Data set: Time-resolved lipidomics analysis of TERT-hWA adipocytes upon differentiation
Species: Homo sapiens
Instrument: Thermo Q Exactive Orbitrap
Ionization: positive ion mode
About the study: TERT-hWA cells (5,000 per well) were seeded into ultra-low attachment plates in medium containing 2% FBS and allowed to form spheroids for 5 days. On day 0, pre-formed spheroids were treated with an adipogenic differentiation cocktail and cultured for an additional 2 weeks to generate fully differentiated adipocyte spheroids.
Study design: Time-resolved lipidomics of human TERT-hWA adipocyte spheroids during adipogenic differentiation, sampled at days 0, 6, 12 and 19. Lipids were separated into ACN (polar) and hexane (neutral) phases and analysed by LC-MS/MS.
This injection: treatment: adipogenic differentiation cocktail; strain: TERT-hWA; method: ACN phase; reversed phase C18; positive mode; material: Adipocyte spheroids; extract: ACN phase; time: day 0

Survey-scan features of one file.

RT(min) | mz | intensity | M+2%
32.51 | 332.897 | 5.7e4 | -
32.56 | 399.309 | 1.2e5 | -
32.56 | 488.956 | 1.0e5 | -
32.56 | 305.245 | 6.3e4 | -
32.56 | 427.246 | 5.5e4 | -
32.56 | 341.267 | 4.9e4 | -
32.60 | 257.137 | 1.6e5 | -
32.60 | 457.278 | 1.6e5 | -
32.60 | 935.805 | 1.6e5 | -
32.60 | 787.841 | 1.5e5 | -
32.60 | 694.833 | 1.5e5 | -
32.60 | 762.820 | 1.5e5 | -
32.60 | 313.236 | 1.5e5 | -
32.60 | 261.110 | 1.5e5 | -
32.60 | 1032.772 | 1.5e5 | -
32.60 | 748.855 | 1.4e5 | -
32.60 | 277.911 | 1.3e5 | -
32.60 | 413.885 | 1.3e5 | -
32.60 | 629.864 | 1.3e5 | -
32.60 | 855.829 | 1.2e5 | -
32.60 | 355.282 | 1.2e5 | -
32.60 | 443.335 | 1.1e5 | -
32.60 | 345.898 | 1.1e5 | -
32.60 | 816.842 | 1.1e5 | -
32.60 | 830.808 | 1.1e5 | -
32.60 | 745.351 | 1.1e5 | -
32.60 | 923.816 | 1.1e5 | -
32.60 | 315.179 | 1.0e5 | -
32.60 | 898.795 | 9.8e4 | -
32.60 | 481.873 | 9.3e4 | -
32.60 | 1168.747 | 9.2e4 | -
32.60 | 271.190 | 9.1e4 | -
32.60 | 884.830 | 8.6e4 | -
32.60 | 966.785 | 8.6e4 | -
32.60 | 952.817 | 6.5e4 | -
32.60 | 269.075 | 5.8e4 | -
32.65 | 1111.291 | 1.6e5 | -
32.65 | 676.858 | 1.5e5 | -
32.65 | 261.131 | 1.5e5 | -
32.65 | 982.803 | 1.5e5 | -
32.65 | 1145.285 | 1.4e5 | -
32.65 | 284.331 | 1.3e5 | -
32.65 | 259.153 | 1.2e5 | -
32.65 | 359.205 | 9.6e4 | -
32.65 | 334.223 | 9.5e4 | -
32.65 | 270.978 | 8.6e4 | -
32.65 | 358.251 | 7.9e4 | -
32.65 | 301.163 | 7.0e4 | -
32.65 | 329.230 | 6.9e4 | -
32.69 | 854.814 | 1.7e5 | -
32.69 | 739.836 | 1.6e5 | -
32.69 | 875.810 | 1.5e5 | -
32.69 | 909.804 | 1.5e5 | -
32.69 | 914.815 | 1.5e5 | -
32.69 | 773.829 | 1.4e5 | -
32.69 | 943.797 | 1.4e5 | -
32.69 | 276.192 | 1.2e5 | -
32.69 | 912.782 | 1.2e5 | -
32.69 | 346.010 | 1.2e5 | -
32.69 | 980.770 | 1.0e5 | -
32.69 | 1011.786 | 1.0e5 | -
32.69 | 1058.777 | 9.9e4 | -
32.69 | 1016.796 | 9.9e4 | -
32.69 | 468.891 | 9.4e4 | -
32.69 | 1084.784 | 9.0e4 | -
32.69 | 1147.762 | 7.2e4 | -
32.69 | 315.084 | 6.7e4 | -
32.69 | 399.178 | 6.6e4 | -
32.73 | 815.810 | 4.8e4 | -
32.83 | 714.821 | 4.3e4 | -
32.83 | 314.098 | 4.3e4 | -
32.83 | 782.809 | 3.7e4 | -
32.83 | 252.160 | 3.3e4 | -
32.83 | 918.786 | 2.7e4 | -
32.87 | 306.895 | 8.5e4 | -
32.87 | 442.871 | 8.3e4 | -
32.87 | 510.858 | 7.5e4 | -
32.87 | 578.846 | 6.5e4 | -
32.87 | 646.833 | 5.0e4 | -
32.87 | 308.891 | 3.5e4 | -
32.87 | 444.866 | 3.2e4 | -
32.87 | 376.878 | 3.1e4 | -
32.87 | 850.797 | 3.0e4 | -
32.87 | 580.841 | 2.3e4 | -
32.87 | 409.922 | 2.0e4 | -
32.87 | 792.783 | 1.9e4 | -
32.87 | 545.897 | 1.8e4 | -
32.87 | 507.862 | 1.4e4 | -
32.87 | 613.885 | 1.4e4 | -
32.91 | 374.883 | 7.0e4 | -
32.91 | 512.854 | 2.8e4 | -
32.91 | 766.780 | 1.8e4 | -
32.91 | 764.835 | 1.7e4 | -
32.91 | 644.834 | 1.6e4 | -
32.91 | 720.778 | 1.6e4 | -
32.91 | 902.753 | 1.2e4 | -
32.96 | 516.815 | 2.6e4 | -
32.96 | 584.803 | 2.3e4 | -
32.96 | 754.814 | 2.2e4 | -
32.96 | 850.754 | 2.2e4 | -
32.96 | 576.846 | 2.0e4 | -
32.96 | 303.898 | 1.9e4 | -
32.96 | 822.801 | 1.8e4 | -
32.96 | 505.863 | 1.8e4 | -
32.96 | 652.790 | 1.8e4 | -
32.96 | 437.875 | 1.6e4 | -
32.96 | 439.873 | 1.6e4 | -
32.96 | 274.943 | 1.5e4 | -
32.96 | 410.917 | 1.2e4 | -
33.01 | 578.804 | 5.9e4 | -
33.01 | 646.792 | 4.7e4 | -
33.01 | 482.866 | 4.0e4 | -
33.01 | 494.831 | 3.7e4 | -
33.01 | 550.852 | 3.5e4 | -
33.01 | 714.779 | 3.5e4 | -
33.01 | 562.819 | 3.3e4 | -
33.01 | 618.840 | 3.2e4 | -
33.01 | 448.828 | 2.9e4 | -
33.01 | 628.860 | 2.9e4 | -
33.01 | 782.766 | 2.9e4 | -
33.01 | 380.840 | 2.7e4 | -
33.01 | 686.827 | 2.6e4 | -
33.01 | 696.848 | 2.5e4 | -
33.01 | 266.102 | 2.4e4 | -
33.01 | 630.807 | 2.4e4 | -
33.01 | 698.794 | 2.2e4 | -
33.01 | 918.742 | 2.0e4 | -
33.01 | 770.793 | 1.7e4 | -
33.01 | 371.886 | 1.7e4 | -
33.01 | 341.934 | 1.5e4 | -
33.01 | 342.930 | 1.4e4 | -
33.01 | 312.166 | 1.3e4 | -
33.01 | 398.892 | 1.2e4 | -
33.01 | 453.863 | 1.1e4 | -
33.05 | 510.816 | 8.3e4 | -
33.05 | 636.764 | 1.5e4 | -
33.05 | 692.782 | 1.5e4 | -
33.05 | 496.828 | 1.5e4 | -
33.05 | 526.790 | 1.4e4 | -
33.05 | 704.751 | 1.4e4 | -
33.05 | 302.892 | 1.4e4 | -
33.05 | 273.946 | 1.4e4 | -
33.05 | 720.737 | 1.2e4 | -
33.05 | 564.816 | 1.2e4 | -
33.05 | 718.779 | 1.2e4 | -
33.05 | 594.778 | 1.2e4 | -
33.05 | 369.888 | 1.2e4 | -
33.05 | 314.848 | 1.2e4 | -
33.05 | 472.837 | 1.1e4 | -
33.05 | 445.830 | 9.0e3 | -
33.10 | 414.878 | 4.7e4 | -
33.10 | 652.749 | 1.8e4 | -
33.10 | 760.769 | 1.4e4 | -
33.10 | 280.899 | 1.2e4 | -
33.10 | 376.836 | 1.2e4 | -
33.10 | 590.759 | 1.1e4 | -
33.10 | 311.222 | 9.8e3 | -
33.14 | 420.834 | 2.9e4 | -
33.14 | 584.761 | 2.6e4 | -
33.14 | 312.852 | 2.4e4 | -
33.14 | 488.821 | 2.1e4 | -
33.14 | 390.814 | 1.9e4 | -
33.14 | 458.802 | 1.3e4 | -
33.14 | 776.750 | 1.3e4 | -
33.14 | 454.784 | 1.2e4 | -
33.14 | 442.778 | 1.0e4 | -
33.14 | 658.706 | 1.0e4 | -
33.14 | 698.738 | 9.4e3 | -
33.19 | 346.890 | 5.8e4 | -
33.19 | 352.846 | 4.4e4 | -
33.19 | 270.972 | 2.7e4 | -
33.19 | 470.892 | 1.4e4 | -
33.19 | 251.941 | 1.0e4 | -
33.19 | 254.176 | 8.4e3 | -
33.23 | 278.902 | 6.6e4 | -
33.23 | 402.904 | 1.9e4 | -
33.23 | 404.849 | 1.3e4 | -
33.23 | 538.879 | 1.1e4 | -
33.23 | 428.797 | 1.1e4 | -
33.23 | 354.843 | 8.9e3 | -
33.23 | 574.732 | 8.5e3 | -
33.23 | 355.290 | 7.6e3 | -
33.28 | 386.796 | 1.5e4 | -
33.28 | 646.730 | 1.2e4 | -
33.28 | 398.813 | 1.0e4 | -
33.28 | 714.720 | 1.0e4 | -
33.33 | 330.864 | 3.0e4 | -
33.33 | 472.796 | 1.3e4 | -
33.33 | 309.855 | 1.1e4 | -
33.33 | 285.891 | 1.1e4 | -
33.37 | 612.824 | 1.1e4 | -
33.37 | 404.808 | 9.6e3 | -
33.37 | 380.266 | 8.3e3 | -
33.42 | 334.916 | 1.4e4 | -
33.42 | 544.835 | 1.3e4 | -
33.42 | 460.271 | 1.3e4 | -
33.42 | 482.804 | 1.0e4 | -
33.42 | 702.745 | 8.0e3 | -
33.42 | 307.247 | 7.7e3 | -
33.42 | 341.979 | 7.7e3 | -
